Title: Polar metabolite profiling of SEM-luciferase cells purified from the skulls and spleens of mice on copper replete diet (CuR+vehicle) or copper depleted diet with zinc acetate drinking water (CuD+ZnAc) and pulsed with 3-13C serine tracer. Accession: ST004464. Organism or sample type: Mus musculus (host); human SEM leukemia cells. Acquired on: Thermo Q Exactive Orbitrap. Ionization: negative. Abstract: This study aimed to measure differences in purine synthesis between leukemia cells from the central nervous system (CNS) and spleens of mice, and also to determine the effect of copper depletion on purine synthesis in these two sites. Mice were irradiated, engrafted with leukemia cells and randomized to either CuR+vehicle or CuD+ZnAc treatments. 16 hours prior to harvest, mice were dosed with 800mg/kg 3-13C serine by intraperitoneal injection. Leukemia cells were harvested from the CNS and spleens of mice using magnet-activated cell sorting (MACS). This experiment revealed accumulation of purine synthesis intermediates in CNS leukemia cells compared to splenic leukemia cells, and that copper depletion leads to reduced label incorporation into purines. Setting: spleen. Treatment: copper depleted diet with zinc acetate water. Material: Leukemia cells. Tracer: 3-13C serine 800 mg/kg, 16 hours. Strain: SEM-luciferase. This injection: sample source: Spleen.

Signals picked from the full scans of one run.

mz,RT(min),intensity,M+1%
110.036,12.81,7.3e4,-
187.997,12.81,7.1e4,-
131.024,12.81,6.9e4,-
100.004,12.83,2.2e5,-
166.999,12.83,1.3e5,-
329.856,12.83,1.2e5,-
205.000,12.83,1.1e5,-
372.972,12.83,1.0e5,-
205.072,12.83,9.5e4,-
343.032,12.83,9.1e4,-
407.085,12.83,8.6e4,-
118.023,12.83,8.0e4,-
543.954,12.85,3.3e5,-
350.046,12.85,1.5e5,-
136.004,12.85,8.1e4,-
107.992,12.85,7.5e4,-
298.157,12.87,1.6e5,-
82.961,12.87,8.4e4,-
278.999,12.87,7.8e4,-
269.031,12.87,7.5e4,-
141.031,12.87,7.4e4,-
285.026,12.89,2.7e5,-
198.017,12.89,1.2e5,-
309.047,12.89,1.0e5,-
165.031,12.89,7.4e4,-
231.051,12.91,2.3e5,-
521.985,12.91,2.2e5,-
271.473,12.91,2.0e5,-
405.069,12.91,1.4e5,-
375.039,12.91,9.5e4,-
139.040,12.91,9.4e4,-
150.002,12.91,7.8e4,-
154.994,12.91,7.4e4,-
303.037,12.93,4.8e5,18
305.063,12.93,2.5e5,-
125.900,12.93,2.3e5,-
369.009,12.93,2.1e5,-
208.977,12.93,2.0e5,-
544.956,12.93,1.3e5,-
271.229,12.93,8.9e4,-
250.145,12.93,7.9e4,-
264.953,12.93,7.0e4,-
245.031,12.95,2.2e6,12
143.976,12.95,4.3e5,-
301.021,12.95,2.4e5,-
410.048,12.95,1.0e5,-
163.077,12.95,9.8e4,-
95.014,12.95,9.6e4,-
124.004,12.95,9.1e4,-
121.041,12.95,8.8e4,-
155.072,12.95,8.3e4,-
421.064,12.95,7.7e4,-
215.068,12.95,7.5e4,-
187.966,12.97,8.4e5,-
341.197,12.97,1.1e5,-
219.052,12.97,1.1e5,-
201.982,12.97,8.7e4,-
312.009,12.99,1.8e5,-
533.079,13.01,2.1e5,-
178.015,13.01,9.8e4,-
203.020,13.03,1.7e5,-
205.036,13.03,1.4e5,-
199.025,13.03,1.4e5,-
295.068,13.03,1.2e5,-
196.062,13.03,1.0e5,-
243.015,13.03,9.9e4,-
154.051,13.03,9.6e4,-
210.041,13.03,7.6e4,-
111.009,13.05,2.6e6,-
219.015,13.05,3.0e5,-
231.015,13.05,2.9e5,-
175.017,13.05,2.4e5,-
299.881,13.05,1.8e5,-
373.023,13.05,1.2e5,-
217.072,13.05,1.2e5,-
368.057,13.05,1.1e5,-
191.057,13.05,1.0e5,-
109.030,13.05,9.0e4,-
197.959,13.05,8.9e4,-
204.031,13.05,8.5e4,-
140.983,13.07,2.6e5,-
142.999,13.09,2.6e6,5
295.886,13.09,9.0e5,-
124.988,13.09,8.7e5,-
297.884,13.09,7.0e5,-
215.998,13.09,3.4e5,-
139.004,13.09,2.8e5,-
125.900,13.09,2.8e5,-
173.046,13.09,2.5e5,-
210.987,13.09,1.5e5,-
367.008,13.09,1.1e5,-
199.062,13.09,1.1e5,-
265.057,13.09,1.0e5,-
213.005,13.09,9.1e4,-
293.052,13.09,8.6e4,-
175.087,13.09,6.8e4,-
269.249,13.09,6.3e4,-
117.020,13.11,1.7e6,-
112.988,13.11,8.6e5,-
313.005,13.11,5.8e5,-
208.986,13.11,1.9e5,-
216.052,13.11,1.0e5,-
222.041,13.11,9.7e4,-
150.056,13.11,8.8e4,-
335.027,13.11,6.5e4,-
433.064,13.13,1.5e5,-
97.041,13.13,8.9e4,-
166.958,13.13,6.2e4,-
591.086,13.15,1.4e5,-
407.029,13.15,1.2e5,-
141.056,13.15,9.4e4,-
296.889,13.15,8.5e4,-
127.999,13.15,7.8e4,-
125.900,13.17,2.2e5,-
169.008,13.17,1.2e5,-
297.244,13.17,9.1e4,-
318.048,13.17,8.5e4,-
175.035,13.19,1.1e5,-
100.012,13.19,9.2e4,-
146.018,13.21,2.1e5,-
337.042,13.23,7.4e5,13
125.900,13.25,2.7e5,-
228.994,13.25,2.2e5,-
370.957,13.25,1.7e5,-
116.007,13.25,1.2e5,-
247.046,13.25,9.3e4,-
91.717,13.25,6.6e4,-
118.023,13.27,9.9e4,-
110.036,13.27,8.2e4,-
155.072,13.27,7.3e4,-
151.982,13.29,9.7e4,-
110.025,13.31,1.1e6,-
175.018,13.31,2.4e5,-
365.037,13.31,2.1e5,-
276.988,13.31,1.7e5,-
177.020,13.31,9.7e4,-
307.031,13.31,9.5e4,-
162.894,13.31,8.4e4,-
198.062,13.31,7.6e4,-
175.018,13.32,2.2e5,-
154.004,13.32,1.4e5,-
160.026,13.32,9.9e4,-
149.034,13.32,7.5e4,-
184.026,13.32,7.1e4,-
157.062,13.32,7.1e4,-
170.046,13.32,6.3e4,-
238.977,13.32,6.2e4,-
231.948,13.34,1.9e5,-
292.979,13.34,1.2e5,-
163.040,13.34,9.3e4,-
233.945,13.34,8.9e4,-
186.114,13.34,8.0e4,-
228.161,13.34,7.9e4,-
197.046,13.34,7.7e4,-
197.959,13.34,7.3e4,-
375.039,13.34,6.9e4,-
138.020,13.36,1.2e6,-
201.114,13.36,1.1e5,-
124.004,13.36,9.2e4,-
343.032,13.36,8.3e4,-
96.970,13.38,2.4e6,-
546.977,13.38,1.6e5,-
139.999,13.38,1.1e5,-
82.961,13.38,9.2e4,-
182.994,13.38,8.7e4,-
91.030,13.38,8.5e4,-
319.032,13.40,3.4e5,-
175.033,13.40,2.4e5,-
231.052,13.40,9.6e4,-
398.019,13.40,9.4e4,-
125.900,13.42,2.5e5,-
169.099,13.42,8.9e4,-
253.003,13.42,8.1e4,-
261.026,13.42,7.0e4,-
419.048,13.44,4.1e5,22
373.043,13.44,2.7e5,-
175.035,13.44,1.7e5,-
285.208,13.44,7.1e4,-
226.997,13.46,5.6e5,-
196.026,13.46,9.2e4,-
131.072,13.46,8.5e4,-
192.031,13.46,8.0e4,-
91.040,13.46,7.6e4,-
298.914,13.46,6.7e4,-
133.015,13.48,8.4e5,-
243.052,13.48,9.1e4,-
231.088,13.48,9.0e4,-
72.009,13.48,6.9e4,-
322.005,13.48,6.9e4,-
250.948,13.50,9.5e4,-
334.999,13.50,9.2e4,-
165.031,13.50,8.6e4,-
219.052,13.50,8.3e4,-
123.999,13.52,2.5e6,-
178.051,13.52,9.4e4,-
209.977,13.52,8.9e4,-
199.025,13.52,8.8e4,-
231.015,13.52,7.8e4,-
139.040,13.52,7.3e4,-
167.989,13.52,7.1e4,-
341.110,13.52,6.6e4,-
228.015,13.52,6.5e4,-
203.093,13.54,9.4e4,-
118.051,13.54,8.0e4,-
257.031,13.56,3.4e5,-
479.070,13.56,2.0e5,-
239.020,13.56,9.7e4,-
164.989,13.56,9.0e4,-
235.171,13.56,6.6e4,-
178.999,13.58,1.3e5,-
130.015,13.58,9.1e4,-
134.025,13.58,6.7e4,-
100.012,13.58,6.4e4,-
215.020,13.60,1.6e5,-
216.052,13.60,1.1e5,-
215.093,13.60,9.0e4,-
102.020,13.60,6.9e4,-
320.063,13.62,7.6e5,16
435.080,13.62,4.7e5,22
533.079,13.62,1.1e5,-
461.059,13.62,1.0e5,-
206.164,13.62,9.1e4,-
183.007,13.62,8.4e4,-
205.072,13.62,7.8e4,-
169.051,13.62,7.3e4,-
302.053,13.64,3.2e5,-
197.978,13.64,3.1e5,-
227.021,13.64,3.0e5,-
203.057,13.64,1.8e5,-
209.010,13.64,1.6e5,-
240.052,13.64,1.3e5,-
715.945,13.64,1.2e5,-
210.041,13.64,8.3e4,-
417.069,13.64,7.7e4,-
188.940,13.64,5.9e4,-
275.041,13.66,9.2e5,13
516.948,13.66,1.1e5,-
269.249,13.66,7.7e4,-
243.180,13.66,6.7e4,-
372.972,13.68,1.0e5,-
157.062,13.68,7.6e4,-
197.010,13.70,2.6e5,-
125.900,13.70,2.6e5,-
291.073,13.70,1.0e5,-
125.900,13.72,2.8e5,-
273.062,13.72,1.2e5,-
193.015,13.72,1.0e5,-
200.009,13.74,8.7e4,-
131.072,13.74,7.9e4,-
168.067,13.74,7.1e4,-
206.164,13.76,8.0e4,-
175.088,13.76,6.5e4,-
166.044,13.76,6.1e4,-
327.191,13.76,5.8e4,-
210.005,13.78,8.1e4,-
112.988,13.80,7.7e5,-
153.992,13.80,1.9e5,-
108.022,13.80,7.9e4,-
216.982,13.80,7.5e4,-
121.041,13.80,6.7e4,-
238.977,13.80,5.9e4,-
210.973,13.82,3.1e5,-
238.021,13.82,1.4e5,-
124.004,13.82,9.6e4,-
110.036,13.82,7.4e4,-
166.958,13.82,7.3e4,-
136.004,13.82,6.9e4,-
178.015,13.82,6.7e4,-
283.192,13.82,5.9e4,-
111.009,13.83,2.3e6,-
96.960,13.83,1.3e6,-
273.026,13.83,4.7e5,-
153.113,13.83,2.9e5,-
271.010,13.83,1.9e5,-
228.161,13.83,1.1e5,-
271.229,13.83,8.8e4,-
94.984,13.83,8.5e4,-
175.019,13.85,1.9e5,-
158.010,13.85,1.1e5,-
197.997,13.87,2.5e5,-
145.099,13.87,8.3e4,-
241.145,13.87,7.1e4,-
142.015,13.89,9.1e4,-
269.031,13.89,8.2e4,-
224.907,13.91,8.8e4,-
336.021,13.91,6.6e4,-
184.026,13.91,6.5e4,-
217.109,13.91,5.9e4,-
149.034,13.93,7.1e4,-
229.072,13.93,6.5e4,-
111.028,13.93,6.4e4,-
99.009,13.95,1.5e6,-
177.020,13.95,1.0e5,-
213.041,13.95,8.3e4,-
139.976,13.95,8.2e4,-
127.015,13.95,6.7e4,-
259.010,13.97,3.2e5,-
175.033,13.97,2.1e5,-
317.016,13.97,1.4e5,-
297.244,13.97,1.0e5,-
94.984,13.97,9.1e4,-
281.152,13.97,8.3e4,-
534.959,13.97,7.0e4,-
212.057,13.97,6.8e4,-
272.884,13.97,6.6e4,-
220.937,13.97,6.2e4,-
197.997,13.99,2.5e5,-
207.051,13.99,8.3e4,-
369.009,13.99,7.9e4,-
163.041,13.99,7.8e4,-
276.932,13.99,6.5e4,-
176.035,13.99,5.9e4,-
219.176,14.01,8.6e4,-
396.997,14.01,7.7e4,-
95.014,14.01,7.4e4,-
185.119,14.01,6.1e4,-
285.026,14.03,3.6e5,-
153.991,14.03,1.5e5,-
170.996,14.03,1.4e5,-
335.009,14.03,1.1e5,-
207.024,14.03,8.8e4,-
109.030,14.03,7.0e4,-
204.914,14.03,5.9e4,-
127.004,14.05,2.3e6,-
80.965,14.05,1.4e6,-
197.978,14.05,2.8e5,-
197.979,14.05,2.5e5,-
319.014,14.05,2.2e5,-
175.017,14.05,2.0e5,-
171.988,14.05,1.0e5,-
206.046,14.05,9.5e4,-
163.077,14.05,8.7e4,-
219.969,14.05,8.6e4,-
136.863,14.05,8.4e4,-
100.012,14.05,8.3e4,-
116.007,14.05,7.9e4,-
329.016,14.05,7.3e4,-
94.978,14.05,7.1e4,-
333.048,14.07,4.5e5,-
531.977,14.07,1.3e5,-
186.041,14.07,1.1e5,-
322.005,14.07,8.3e4,-
349.043,14.09,1.6e5,-
199.025,14.09,9.2e4,-
160.026,14.09,7.5e4,-
220.147,14.09,7.1e4,-
563.951,14.11,1.0e5,-
183.000,14.11,7.9e4,-
243.015,14.11,6.8e4,-
125.900,14.13,2.4e5,-
175.033,14.13,1.9e5,-
288.918,14.13,9.4e4,-
438.938,14.13,8.8e4,-
322.998,14.13,6.9e4,-
315.037,14.15,6.7e4,-
166.958,14.15,6.3e4,-
110.025,14.17,1.0e6,-
112.988,14.17,8.1e5,-
541.069,14.17,1.6e5,-
562.973,14.17,1.1e5,-
72.009,14.17,8.1e4,-
186.114,14.17,7.0e4,-
163.004,14.17,6.3e4,-
96.970,14.19,1.8e6,-
140.983,14.19,1.3e5,-
207.051,14.19,6.7e4,-
124.017,14.19,6.5e4,-
442.934,14.21,3.1e5,-
121.041,14.21,7.6e4,-
417.069,14.23,9.0e4,-
191.057,14.23,8.7e4,-
231.088,14.23,8.2e4,-
211.025,14.23,7.3e4,-
283.192,14.23,6.6e4,-
201.114,14.25,8.7e4,-
114.936,14.25,8.1e4,-
154.004,14.27,1.3e5,-
120.046,14.27,6.9e4,-
293.140,14.29,1.1e5,-
169.051,14.29,6.3e4,-
94.983,14.31,1.3e5,-
156.996,14.31,1.1e5,-
235.122,14.31,9.4e4,-
183.007,14.31,7.9e4,-
431.048,14.33,2.0e5,-
173.105,14.33,1.7e5,-
320.897,14.33,7.9e4,-
138.020,14.34,1.0e6,-
175.033,14.34,1.7e5,-
154.003,14.34,1.2e5,-
197.959,14.36,9.4e4,-
125.900,14.38,2.5e5,-
223.025,14.38,9.3e4,-
166.958,14.38,7.7e4,-
157.062,14.38,7.3e4,-
210.983,14.38,7.2e4,-
254.955,14.38,6.2e4,-
123.999,14.40,2.4e6,-
183.113,14.40,2.2e6,-
138.094,14.40,3.6e5,-
